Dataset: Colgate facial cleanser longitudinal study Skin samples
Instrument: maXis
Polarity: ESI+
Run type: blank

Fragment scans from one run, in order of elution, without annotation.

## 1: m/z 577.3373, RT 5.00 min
99.0445|11.1
111.0461|10.2
171.0998|10.3
207.1034|9.7
211.1112|13.7
221.0865|10.2
227.1227|9.9
248.1334|11.1
265.1326|10.9
277.1444|9.0
291.1541|13.5
334.0141|9.4
361.2411|13.3
363.2154|13.6
373.1887|9.1
461.2513|15.9
501.2160|10.5
520.3313|9.7
543.3630|12.8
561.3273|12.4
575.3170|50.2
577.3326|100.0

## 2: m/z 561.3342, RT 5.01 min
111.0842|15.1
133.0983|10.2
169.1070|10.5
175.1067|14.3
183.1024|10.3
213.1124|12.4
227.1227|18.9
228.1311|13.7
245.1383|12.4
283.1516|13.5
301.2177|10.2
354.2110|10.3
371.2436|10.0
403.2391|10.6
407.2400|11.1
447.2761|11.9
463.2700|10.8
527.3350|15.3
543.3176|21.1
558.3429|13.0
559.3314|45.7
561.3386|100.0

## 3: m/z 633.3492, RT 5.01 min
107.0889|41.3
189.1106|51.0
191.1041|24.5
227.1282|100.0
249.1453|29.8
251.1140|32.9
265.1426|24.5
275.2150|27.3
321.2133|27.7
337.1672|26.4
387.2357|31.4
399.2368|31.4
407.2437|25.8
415.2382|79.2
416.2391|34.8
445.2384|75.5
569.3257|28.6
577.3636|26.7
595.3514|34.2
615.3301|45.7
631.3453|51.9
631.3939|26.4

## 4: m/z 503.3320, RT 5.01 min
109.0653|11.5
153.0964|12.1
163.1116|12.8
217.0853|11.8
234.1201|12.8
267.1539|11.7
285.1422|10.1
293.1736|14.8
297.1420|10.8
328.1738|10.0
341.2279|9.6
343.2361|10.7
354.1675|9.7
375.2671|11.0
385.2090|11.8
443.2769|11.4
452.2998|10.0
485.2083|10.4
485.3253|22.4
501.2727|25.7
501.3131|46.8
503.3282|100.0

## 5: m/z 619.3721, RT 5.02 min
99.0814|21.6
171.1110|26.4
183.1482|18.3
187.0753|20.2
190.1052|27.4
227.1258|29.1
259.2135|19.9
267.9434|19.5
279.1602|19.5
289.9496|24.3
311.1432|30.3
329.1749|22.1
329.9572|29.8
373.2256|20.9
377.1959|23.5
413.9812|25.7
419.2388|21.1
419.2697|36.5
462.2761|23.8
558.0140|30.3
617.3661|100.0
617.3988|67.8

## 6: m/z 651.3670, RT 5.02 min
125.0939|24.4
127.0665|24.7
208.1154|36.5
227.1234|43.1
259.1308|32.8
263.1521|23.4
267.1090|24.7
267.1588|27.8
335.1773|23.4
335.2273|27.4
337.1050|30.8
338.1026|47.5
348.1902|23.7
409.2231|25.8
433.2160|30.1
449.2546|23.7
459.2778|35.1
633.3456|26.8
634.3770|30.1
649.3607|100.0
649.4164|67.9
651.3761|94.3

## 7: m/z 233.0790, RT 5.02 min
177.0768|10.4
233.0787|100.0

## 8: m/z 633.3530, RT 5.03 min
125.0986|36.2
171.1017|55.7
189.1158|37.0
191.1393|37.6
214.1109|28.6
227.1272|55.4
309.1714|46.1
321.1761|27.7
333.1740|31.2
333.1968|28.9
387.2536|26.2
401.2053|25.1
407.2356|29.7
415.2256|32.1
417.2206|32.9
427.2306|51.6
443.2646|35.6
445.2309|56.5
471.2458|37.6
597.3349|28.9
631.3436|35.6
633.3552|100.0

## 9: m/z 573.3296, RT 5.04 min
141.0899|36.9
143.1026|37.5
153.0911|42.6
165.0858|38.1
202.0825|36.4
228.1259|39.2
265.1984|36.9
271.2101|39.2
313.2260|48.3
335.2277|58.5
367.2071|36.9
384.2540|39.8
387.2528|40.3
398.2252|55.1
435.2321|51.7
461.3029|38.6
556.3472|36.9
557.3535|51.7
570.3327|79.5
571.2165|50.6
571.3395|90.9
573.3359|100.0

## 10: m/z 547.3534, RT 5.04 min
125.0943|22.2
171.1017|28.5
189.1105|34.9
199.1340|22.3
217.1439|23.4
227.1278|28.7
245.1410|33.5
265.1371|17.9
267.1982|17.3
359.2442|39.2
360.2424|22.3
369.2286|43.2
370.2349|14.5
387.2415|100.0
388.2386|21.8
433.2422|14.6
511.3264|30.0
529.3350|56.6
530.3408|31.9
545.2679|24.0
545.3344|35.3
547.3539|99.5

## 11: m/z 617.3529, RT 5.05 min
179.0982|19.9
197.1202|19.9
233.1163|19.1
269.2189|21.5
277.2227|19.3
295.0958|22.6
307.1393|33.3
325.2094|25.3
329.1263|19.3
361.2274|31.9
385.2304|21.0
412.2444|22.9
427.2379|23.4
555.3625|20.2
557.2693|20.4
559.3300|22.9
581.3679|21.8
597.3260|20.7
615.3048|39.2
615.3546|62.4
615.4280|22.6
617.3486|100.0

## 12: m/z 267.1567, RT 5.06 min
85.0663|6.9
98.0661|5.0
123.0447|7.4
153.0965|5.3
167.1062|7.2
168.1065|5.7
172.9071|2.2
178.1268|5.9
191.1428|6.2
206.1505|5.8
209.1169|7.1
210.1296|4.8
221.1573|4.0
247.1238|6.9
249.1210|6.8
265.1961|7.0
267.1539|100.0

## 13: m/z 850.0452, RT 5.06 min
95.0511|4.9
166.0636|4.6
177.0570|10.3
227.1661|4.4
245.1392|6.8
305.1443|4.8
308.1998|4.3
325.2144|4.7
359.2356|5.0
381.2462|5.7
407.2622|5.2
431.9454|5.2
465.2598|6.5
471.9530|5.9
543.9688|5.3
634.7840|4.9
675.9811|13.3
808.0017|100.0
809.0060|8.3
847.4080|4.7
847.5048|8.2
850.0421|23.3

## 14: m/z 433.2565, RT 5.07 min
88.0723|9.8
91.0556|8.2
97.0667|15.3
107.0865|8.4
137.0561|8.1
151.1054|9.9
165.0859|8.1
174.1373|13.3
175.1093|12.5
177.0899|8.4
180.1112|9.1
243.1345|9.4
289.1653|8.8
299.2071|7.9
319.1823|9.4
374.2006|10.3
378.2398|10.1
396.2425|9.2
417.2766|10.9
431.2413|17.8
431.2652|16.6
433.2536|100.0

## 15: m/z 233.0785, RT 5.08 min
175.1074|11.3
179.1429|11.5
198.0894|11.0
218.0808|9.3
233.0783|100.0

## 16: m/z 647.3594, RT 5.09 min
107.0852|45.2
213.1099|51.3
227.1293|100.0
249.1494|37.7
271.1477|31.6
337.1009|44.7
392.2214|32.0
397.2217|88.1
410.3005|35.5
415.2358|71.5
421.2239|34.6
423.2516|34.6
442.2519|36.0
459.2632|40.8
504.3166|36.4
593.3242|41.7
611.3663|37.3
629.3636|48.2
631.3400|58.3
644.3846|34.2
645.3746|66.2
647.3572|60.1

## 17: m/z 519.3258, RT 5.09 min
128.0800|10.1
132.1007|8.3
135.1157|8.4
162.0540|9.4
163.0654|9.7
173.1346|7.8
186.1207|8.8
193.1590|8.3
217.1415|8.3
219.0598|8.2
251.1253|7.9
277.2232|16.0
297.1285|7.7
299.1540|9.3
369.2483|7.6
403.2437|7.6
431.2165|7.8
439.2917|8.3
504.3359|10.7
517.3124|53.5
517.3734|12.2
519.3293|100.0

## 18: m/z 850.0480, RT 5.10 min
125.0591|8.9
157.0860|8.5
168.1491|8.4
250.1547|7.7
270.1581|9.0
294.1242|6.9
299.9324|8.1
319.1544|8.9
319.9301|8.4
359.9429|9.7
405.1770|7.5
424.2169|8.6
437.3053|6.9
449.2679|6.9
563.9672|8.4
567.2962|7.4
584.9564|10.5
675.9844|18.4
808.0021|100.0
809.0057|14.8
847.4685|14.3
850.0512|47.5

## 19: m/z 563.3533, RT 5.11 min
165.0948|13.0
209.0756|11.9
249.1414|11.1
251.1285|11.6
265.1360|22.1
275.2008|16.4
281.1700|12.1
293.1555|11.6
305.1599|14.1
305.2142|11.6
341.2242|11.1
356.1971|17.0
389.1976|20.1
421.2621|11.9
446.2496|13.5
505.3159|11.9
521.3820|13.5
525.3461|11.1
560.3303|13.5
561.2885|10.7
561.3412|100.0
563.3583|71.3

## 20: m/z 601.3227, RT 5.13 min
99.0401|14.3
171.1061|12.7
173.0602|13.0
183.1008|19.3
190.1186|12.6
227.1257|78.9
291.1915|17.9
335.2191|25.8
354.2714|13.4
397.2198|33.1
413.2161|78.8
414.2157|12.6
415.2443|36.3
431.2333|16.9
488.3140|12.5
565.3101|19.1
583.3085|100.0
584.3145|27.8
585.3138|15.1
598.3312|28.6
599.3331|28.4
601.3285|35.4

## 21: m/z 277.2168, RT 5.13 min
99.0776|37.1
117.0662|11.8
119.0869|20.2
135.0779|11.2
147.0322|14.6
161.1213|14.1
164.1105|11.0
171.1075|19.1
178.0834|18.3
191.1402|10.7
193.0895|19.1
199.1338|20.5
202.0822|13.5
217.1458|14.9
219.2162|19.4
229.0708|12.9
232.2119|8.7
241.1943|15.7
243.2027|13.5
259.1987|14.3
275.1535|7.6
277.2188|100.0

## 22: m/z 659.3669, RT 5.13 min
151.1201|28.8
189.1277|25.7
209.1253|26.4
227.1265|63.2
233.1148|26.0
249.1648|26.4
253.1782|29.9
265.1455|31.2
266.1507|56.2
335.2216|32.3
345.2063|26.4
347.1793|28.1
397.2192|25.0
415.2346|39.2
461.2477|31.2
471.2639|36.5
605.3458|30.2
605.4163|27.8
623.3362|31.2
641.3455|35.8
657.4153|38.2
659.3683|100.0

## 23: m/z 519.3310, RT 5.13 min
136.0872|16.4
143.1044|10.9
155.0673|10.7
167.0702|10.9
191.1054|13.5
211.1101|19.7
228.1405|11.1
231.1368|12.4
261.1469|11.6
321.1640|12.1
333.1659|11.4
333.2079|16.5
361.2481|11.9
367.2600|11.2
377.1969|12.7
391.2112|11.4
403.2565|13.1
422.2148|11.1
459.2977|14.2
461.1323|10.7
501.3204|14.9
517.3137|100.0

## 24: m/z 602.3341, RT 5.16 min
109.0622|33.3
121.0647|32.2
121.0980|46.8
175.1060|30.0
212.1837|27.7
214.1705|29.6
227.1360|32.6
239.0882|31.5
287.1766|31.1
289.1404|39.7
375.2520|28.1
379.2338|33.7
409.2202|30.0
413.2138|28.1
414.2135|49.8
414.2424|35.6
565.3012|45.7
583.3073|59.2
584.3467|28.1
598.3289|33.0
599.3262|100.0
600.3238|66.0

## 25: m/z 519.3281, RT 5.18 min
99.0442|8.7
191.1393|11.6
197.1266|5.7
201.1012|6.1
223.1334|6.2
227.1471|6.2
237.1838|5.8
249.1489|7.7
279.2099|5.8
333.2057|7.1
357.2522|5.8
403.2238|5.8
403.3082|5.8
432.9383|6.2
461.2864|7.8
499.3152|7.7
499.8126|6.2
503.3462|9.6
517.2747|10.1
517.3160|35.6
517.4056|10.1
519.3300|100.0

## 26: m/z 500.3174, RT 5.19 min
96.0889|43.3
172.1218|38.9
251.1667|48.1
268.1673|31.2
295.1987|100.0
303.1648|30.3
342.2536|30.8
357.2091|32.7
371.1876|36.5
399.2793|35.6
401.2578|31.7
431.2914|33.6
445.2945|30.8
455.2884|38.9
463.3590|30.8
466.2955|39.9
467.2900|32.2
473.3206|35.1
481.2983|49.5
482.2945|40.9
497.3062|52.4
498.1706|50.0

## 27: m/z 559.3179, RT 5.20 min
135.1175|37.0
177.0881|38.2
189.1126|31.7
209.1128|43.9
209.1511|77.2
227.1252|85.4
245.1347|41.1
255.1761|35.0
299.2540|43.5
323.2243|31.7
357.2091|35.4
371.2027|45.1
379.2186|37.4
503.3270|38.2
523.2889|33.3
523.3474|37.4
539.3593|41.5
542.3038|34.5
544.3251|31.7
556.3941|41.9
557.3816|34.5
559.3096|100.0

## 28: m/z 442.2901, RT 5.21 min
85.0301|44.0
99.0442|44.0
119.0842|35.3
122.1050|25.7
149.0860|33.0
165.1298|31.7
173.0097|26.6
183.1381|38.5
193.0847|27.5
233.1066|25.2
257.1159|25.7
261.1831|36.3
273.1683|33.0
309.2039|53.7
344.3201|50.5
400.2461|25.7
419.1823|41.7
423.2705|25.7
424.2434|28.4
437.1794|26.1
439.2562|33.9
442.2925|100.0

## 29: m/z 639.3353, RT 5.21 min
111.0801|44.7
119.0867|37.9
209.1550|37.4
225.1098|48.9
227.1275|35.8
228.1309|37.4
249.1476|34.2
267.1582|58.4
289.1010|38.9
337.1963|42.6
401.2318|34.7
437.1912|99.5
438.6862|36.3
449.1937|43.7
459.2302|35.8
479.2864|63.1
557.3489|34.2
560.3630|40.0
636.3449|35.2
636.4057|40.0
637.2744|71.6
637.3620|100.0

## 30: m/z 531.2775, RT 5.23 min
95.0467|25.9
118.0880|13.7
119.0855|100.0
120.0892|10.9
123.1212|12.0
131.0351|10.6
163.1095|15.3
191.0666|10.6
233.1546|14.6
249.1135|10.9
249.1409|17.5
263.1221|11.3
276.1328|10.9
281.1309|25.6
319.1957|16.4
331.1840|13.7
335.1951|10.4
477.3368|11.5
497.3481|12.5
529.2427|11.6
529.3008|16.0
529.3602|10.4

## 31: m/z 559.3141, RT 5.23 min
95.0886|36.3
97.0610|40.8
100.0454|45.3
101.0586|50.7
105.0690|47.8
107.0540|39.3
126.1013|47.8
133.1044|39.3
147.1190|33.3
159.1152|37.3
181.0840|40.3
185.1413|45.3
186.1288|35.3
189.1248|34.3
211.1376|38.3
227.1322|49.8
285.1798|52.7
382.1948|34.8
384.2224|33.8
387.1996|81.6
557.3140|82.6
559.3146|100.0

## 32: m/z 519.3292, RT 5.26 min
157.0842|6.2
159.1120|8.2
161.0634|8.1
175.1137|6.3
187.1572|7.3
189.1104|6.8
191.1096|6.5
215.1422|6.1
223.1292|6.5
250.1416|7.5
269.2304|7.3
273.2239|9.3
319.1845|11.2
321.1327|6.3
335.2180|8.6
343.1869|6.1
359.2131|6.6
377.1705|6.3
377.2468|6.1
500.3064|7.9
517.3088|78.5
519.3269|100.0

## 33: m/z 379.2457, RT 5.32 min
80.0145|6.2
123.0441|5.4
143.1044|4.9
167.1086|5.2
177.1259|5.0
182.1249|5.1
183.1764|5.5
211.1486|4.8
223.1289|6.2
231.1434|5.0
239.1354|4.8
245.1644|6.2
247.1409|5.7
257.1616|7.5
265.1389|4.8
315.1929|4.8
333.2011|7.4
359.2561|6.5
363.1910|4.8
377.1855|8.6
377.2292|22.3
379.2428|100.0

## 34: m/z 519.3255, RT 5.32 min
122.1041|11.6
184.0714|13.0
189.1055|10.6
199.1400|10.8
231.0973|12.8
235.2102|11.7
245.1590|11.0
265.1536|11.9
273.1911|10.2
318.1806|15.2
319.1806|14.2
320.1893|10.2
333.2024|11.2
347.2164|10.3
359.2093|10.1
361.1909|14.2
367.3036|12.1
377.2275|17.0
501.3212|13.4
516.2932|12.7
517.3037|72.1
519.3257|100.0

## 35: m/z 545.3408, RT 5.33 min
143.1040|20.9
167.0700|11.0
175.1098|15.3
183.1008|15.0
189.1667|9.9
191.1117|10.6
191.1391|15.9
218.0814|11.5
227.1224|12.5
234.1637|10.9
241.1321|10.0
262.1906|11.6
311.1454|9.9
333.2019|13.2
337.2434|26.5
501.3347|10.0
527.3201|12.6
527.3671|14.3
531.2904|10.2
543.2914|17.6
543.3271|26.2
545.3485|100.0

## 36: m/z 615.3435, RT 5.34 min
175.1569|24.8
227.1270|58.3
239.1342|28.1
241.1446|23.3
253.1424|54.4
333.1993|27.5
338.1363|26.3
381.2193|24.5
397.2204|31.7
409.2353|45.9
427.2282|36.5
428.2448|26.6
437.2422|24.5
579.3270|46.5
580.3188|29.0
596.3421|24.2
597.3217|78.9
598.3307|42.0
599.3453|24.2
612.3321|31.7
613.3212|98.5
615.3508|100.0

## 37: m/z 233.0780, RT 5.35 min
121.0621|6.2
147.1186|8.1
173.0919|6.8
184.0313|10.9
233.0770|100.0

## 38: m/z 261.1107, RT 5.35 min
99.0444|9.0
125.0614|7.9
159.1076|9.0
164.1029|14.5
178.1624|5.3
207.1354|7.5
245.1280|6.1
245.1693|6.8
245.2159|2.7
261.1107|100.0

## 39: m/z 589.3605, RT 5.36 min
165.1227|27.0
175.0782|42.4
185.1139|32.5
189.1156|28.9
204.1112|39.4
213.1650|24.2
247.0578|35.8
263.1274|25.9
275.1156|26.7
291.1956|28.1
319.1035|22.9
333.2052|23.4
383.2370|25.1
384.2500|25.3
387.2425|70.5
429.2409|78.2
555.3167|34.2
571.3470|100.0
572.3457|33.9
587.3563|33.3
587.4027|34.7
589.3569|30.0

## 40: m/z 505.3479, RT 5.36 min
94.0684|15.3
99.0435|11.5
143.0756|10.0
167.1049|11.5
176.0739|12.0
181.1267|24.4
203.1041|21.1
248.1337|13.0
265.1410|11.5
315.1577|9.9
326.0798|11.2
349.1932|10.5
391.2065|13.4
441.3285|10.0
471.3094|11.7
471.3446|11.8
485.3019|10.3
487.3354|26.7
502.3155|10.0
503.2920|36.3
503.3358|100.0
505.3447|71.3

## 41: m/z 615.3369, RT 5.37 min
135.0767|50.0
145.1050|48.9
151.1099|26.1
227.1293|100.0
245.1427|35.4
249.1787|32.9
253.1526|26.4
259.1711|45.4
263.1224|34.6
284.2247|28.9
357.2043|27.5
371.2471|25.7
410.2269|26.1
415.2342|27.9
428.2469|36.8
541.2905|46.4
579.3107|66.4
597.3273|51.1
612.2513|25.7
612.3471|74.3
613.3224|67.1
613.3647|54.3

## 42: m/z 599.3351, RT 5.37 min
95.0837|29.5
133.1026|26.0
143.1011|25.2
173.1001|29.5
197.0466|30.3
200.1194|38.6
205.1213|34.3
215.1454|37.0
226.1188|25.2
227.1296|54.3
245.1375|35.8
258.1964|29.1
261.1492|43.3
293.1280|25.2
301.2213|26.4
369.2402|29.1
480.3359|29.5
487.2769|26.4
544.3673|28.3
581.3198|42.1
596.3163|100.0
597.3198|78.4

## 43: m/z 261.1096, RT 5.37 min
164.1473|79.1
173.0996|70.4
177.0919|61.7
177.1289|54.4
183.0979|100.0
245.1200|46.9
259.2807|91.4

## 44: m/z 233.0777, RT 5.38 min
135.0800|7.7
164.0435|6.9
198.1138|7.7
215.1253|7.3
217.1111|6.7
233.0771|100.0

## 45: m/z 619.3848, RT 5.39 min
149.0941|30.0
221.1228|22.9
242.1410|25.4
303.1840|24.8
307.1536|56.6
311.9543|23.5
331.2275|23.5
337.1074|96.0
337.2035|25.1
347.2600|23.5
358.2428|24.2
377.2262|32.7
415.2365|25.7
477.2810|37.6
503.3022|35.8
540.0060|25.4
580.3856|22.3
599.3587|27.2
603.3727|28.4
616.3538|30.3
617.3661|85.6
619.3779|100.0

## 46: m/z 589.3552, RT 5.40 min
107.0872|29.3
125.1017|30.8
170.1216|28.6
221.1158|27.4
241.1438|33.4
245.1432|53.4
249.1522|55.6
270.1591|28.2
291.1908|28.6
317.1716|35.3
337.1069|100.0
339.1182|32.3
384.2413|33.8
387.2438|31.2
399.2358|37.2
417.2327|30.1
481.3105|29.7
493.3306|29.0
569.3287|87.6
586.3774|41.0
587.3347|62.4
587.3690|87.2

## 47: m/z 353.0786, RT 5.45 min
91.0554|15.0
93.0687|31.7
175.1101|17.8
179.1407|8.5
195.9929|9.6
231.1364|15.3
236.0801|11.5
271.1940|12.8
275.2059|28.7
291.1985|9.0
298.2116|13.1
309.2013|8.7
311.1505|11.2
315.2045|21.3
317.2585|9.3
318.1491|12.0
318.2166|18.8
335.2344|22.7
335.2615|9.3
337.2055|17.5
351.2121|16.7
353.0791|100.0

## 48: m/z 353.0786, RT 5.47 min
105.0349|42.3
121.1021|23.6
125.0930|14.9
137.1300|14.4
178.1293|12.7
193.1252|16.7
197.1348|16.4
233.2366|13.9
261.2136|11.2
277.2213|17.2
279.2366|14.7
291.1903|14.4
291.2572|16.4
323.2323|12.4
335.2173|19.2
337.1922|16.4
337.2243|11.7
337.2816|12.9
351.2091|30.6
351.2320|19.4
351.2950|11.9
353.0754|100.0

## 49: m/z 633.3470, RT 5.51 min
193.1208|11.5
249.1128|7.1
251.1266|9.8
317.2191|10.7
319.1855|9.0
319.2233|42.6
337.1032|100.0
338.1061|26.9
339.1058|15.0
341.1945|7.2
351.2166|7.1
389.2381|6.0
393.2230|6.2
419.2839|8.6
421.2307|7.5
435.2904|6.6
615.3392|8.9
630.3639|6.3
630.4160|6.7
631.3439|19.6
631.4036|13.5
633.3541|40.1

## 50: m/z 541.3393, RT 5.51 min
109.0593|37.9
109.1010|89.7
133.1022|41.1
161.1294|76.8
165.1269|40.5
171.1014|40.0
194.1253|39.5
209.1209|39.5
227.1204|39.5
227.1774|51.9
228.1430|38.9
249.1594|38.4
275.1951|38.4
277.2118|42.2
369.2299|100.0
377.2339|43.2
399.2350|88.7
424.4703|43.8
479.2583|44.9
525.3196|48.6
539.2669|48.6
539.3218|38.4

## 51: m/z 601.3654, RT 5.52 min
135.1227|42.8
147.1143|33.5
168.9986|46.4
227.1610|45.4
230.1189|33.5
241.1104|34.5
253.1791|34.0
285.1444|34.0
312.1777|38.7
337.2685|36.1
338.2909|49.0
356.2677|33.5
357.2455|38.7
383.2080|38.1
399.2420|43.3
413.2388|57.2
417.2581|34.0
446.2361|34.0
587.3538|39.2
587.4035|35.1
599.3560|79.9
601.3724|100.0

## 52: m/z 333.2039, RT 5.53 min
95.0846|9.9
97.0653|8.0
105.0345|9.3
107.0821|14.3
149.0589|69.9
151.0992|12.5
153.0936|16.2
171.1104|22.3
181.1327|10.2
205.1261|18.0
245.1455|10.0
255.1522|8.9
263.2357|7.3
293.0763|8.9
296.1929|8.2
299.2660|18.2
315.2069|8.7
321.1259|12.1
331.1880|30.5
331.2327|12.3
331.2538|12.1
333.2010|100.0

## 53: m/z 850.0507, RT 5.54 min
212.1331|11.2
227.1241|7.4
245.9367|8.1
271.1248|11.3
341.2201|8.9
394.2187|7.1
397.1914|9.1
405.1911|7.1
471.9706|7.9
500.9840|7.2
535.3444|8.9
543.9603|9.4
635.9625|8.0
655.9694|11.3
675.9754|14.2
776.5037|7.7
808.0003|100.0
808.9993|23.6
847.4121|8.4
847.5021|16.2
848.4991|9.2
850.0451|56.7

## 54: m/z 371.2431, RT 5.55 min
97.0668|4.9
97.1006|11.2
109.0982|12.2
127.1078|13.2
131.0799|4.9
139.1161|5.9
152.9977|6.0
154.0622|4.8
161.0921|6.6
163.0776|7.7
177.1260|8.3
189.1114|12.7
220.1015|6.6
227.1250|10.8
230.1453|6.5
297.1386|8.5
309.2072|6.7
335.2628|5.7
353.1706|5.7
353.2739|4.8
369.2619|4.8
371.2436|100.0

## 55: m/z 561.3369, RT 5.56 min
99.0470|14.0
162.1356|14.3
163.0797|11.9
189.1668|12.0
227.1277|11.0
231.1783|14.2
247.1378|11.0
252.1243|11.1
267.1013|12.8
267.1623|11.9
277.2165|13.1
279.2266|18.4
284.1678|11.1
319.1880|16.0
319.2228|19.4
349.1993|12.2
352.2231|14.5
399.2365|15.6
403.2489|11.4
447.2730|30.5
559.2997|31.4
561.3414|100.0

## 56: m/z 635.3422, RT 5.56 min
113.0628|12.6
135.1192|14.7
151.1230|13.6
169.0523|13.6
239.1285|17.5
254.2065|15.6
288.1647|12.2
319.2263|26.4
337.1042|100.0
337.2452|13.5
338.1080|30.0
339.1140|14.4
339.2449|12.6
393.2328|12.4
421.2726|13.5
447.2423|18.1
493.2764|12.6
583.3615|14.9
597.3452|13.5
619.3737|16.0
632.4379|12.4
633.3612|89.7

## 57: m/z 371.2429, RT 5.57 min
93.0712|7.1
109.0991|9.4
125.0919|21.0
135.1183|10.7
137.1373|7.1
153.1281|8.3
159.0783|6.9
159.1190|10.4
171.0989|6.9
189.1083|10.2
190.1209|10.1
203.1385|8.3
247.1198|6.0
255.1263|9.2
261.1894|9.3
261.2127|7.2
271.0630|8.2
281.1770|6.1
290.6829|8.2
303.1262|6.7
325.1884|6.7
371.2428|100.0

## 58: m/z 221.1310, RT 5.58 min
143.0825|6.8
180.8756|1.7
203.1750|10.5
221.1331|100.0

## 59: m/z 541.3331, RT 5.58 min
119.0828|68.5
141.0916|100.0
167.1438|75.9
172.1088|68.5
173.0818|66.7
227.1596|88.9
242.1978|70.4
253.1803|63.0
270.1421|81.5
274.0753|65.7
319.2264|78.7
321.9311|61.1
335.2250|75.9
354.2381|75.0
369.2374|63.9
375.2224|66.7
399.2385|98.2
521.3076|92.6
522.3309|71.3
539.2909|68.5
539.3121|79.6
539.3545|91.7

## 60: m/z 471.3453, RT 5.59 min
95.0529|18.1
131.0775|18.9
137.1307|48.4
155.0869|18.7
233.0818|23.0
251.0931|17.8
253.1628|20.3
273.1426|17.8
275.1646|47.8
277.2215|18.1
285.1890|21.9
293.2037|20.3
311.2287|21.4
331.2393|23.2
337.1203|17.8
435.3183|17.8
453.3358|63.0
454.2661|21.4
454.3359|31.6
469.2669|23.8
469.3225|19.2
471.3516|100.0

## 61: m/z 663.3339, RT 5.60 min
99.0432|3.0
143.1066|3.1
185.0735|3.3
193.1257|3.0
228.1505|3.0
231.0986|2.7
242.0767|3.0
249.1133|10.3
250.1116|3.9
321.2067|4.0
331.1801|3.0
357.2692|2.8
361.2240|2.8
437.2143|6.0
469.3526|3.0
475.2338|13.7
626.2888|3.5
644.4120|3.3
660.3878|4.2
661.3817|15.7
661.4560|2.8
663.3348|100.0

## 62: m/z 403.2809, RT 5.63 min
99.0780|5.4
105.0726|6.1
129.0645|4.2
134.0442|6.1
167.1409|5.6
172.1443|4.1
187.1574|4.4
197.0488|4.2
201.1189|7.6
247.0929|4.1
271.2289|4.0
318.2313|4.3
337.2162|4.0
374.2510|4.3
379.0687|4.8
383.2766|4.8
383.2987|4.4
385.2795|8.3
386.2773|5.5
401.2597|14.3
401.2911|4.4
403.2812|100.0

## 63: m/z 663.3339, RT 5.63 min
105.0777|18.6
107.0877|23.8
123.1159|14.5
125.0963|19.3
143.1069|31.7
151.1136|12.6
223.1529|13.3
227.1637|14.2
242.1587|13.5
249.1046|17.9
257.1623|12.6
291.1965|12.9
307.1439|13.8
402.2765|14.4
429.2980|15.1
515.1563|13.3
644.4193|16.7
645.3574|15.2
660.4026|17.2
661.3478|20.4
661.4086|49.3
663.3336|100.0
